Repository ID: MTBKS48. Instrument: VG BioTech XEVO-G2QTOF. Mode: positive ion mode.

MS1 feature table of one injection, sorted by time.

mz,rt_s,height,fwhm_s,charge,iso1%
138.977,768,3.6e2,1,-,-
241.888,768,3.5e2,1,-,-
113.964,768,6.0e2,2,-,-
313.903,768,3.2e2,1,-,-
113.962,769,5.1e2,1,-,-
335.147,769,3.2e2,0,-,-
613.497,769,3.3e2,1,-,-
241.886,769,4.2e2,1,-,-
165.981,769,5.5e2,1,-,-
282.908,769,4.9e2,1,-,-
166.982,769,3.5e2,1,-,-
140.994,769,6.0e2,1,-,-
138.966,770,3.3e2,1,-,-
126.972,770,8.3e2,3,-,-
153.958,770,3.4e2,2,-,-
111.525,770,4.1e2,1,-,-
167.999,770,7.9e2,10,-,-
140.994,771,5.4e2,1,-,-
254.913,771,3.7e2,1,-,-
195.991,771,6.5e2,1,-,-
111.986,771,4.1e2,1,-,-
110.521,771,4.2e2,3,-,-
196.046,772,3.1e2,1,-,-
144.979,772,3.6e2,1,-,-
156.991,772,5.2e2,2,-,-
174.954,772,3.4e2,1,-,-
172.958,772,7.1e2,1,-,-
239.887,772,3.9e2,1,-,-
137.988,772,3.8e2,1,-,-
111.984,772,3.3e2,2,-,-
243.891,772,3.3e2,1,-,-
223.986,773,6.2e2,1,-,-
171.992,773,5.2e2,1,-,-
167.994,773,4.8e2,1,-,-
255.917,773,4.6e2,1,-,-
153.010,773,3.7e2,2,-,-
213.890,773,9.1e2,4,-,-
154.970,773,3.6e2,0,-,-
168.002,773,5.5e2,1,-,-
353.834,773,7.6e2,2,-,-
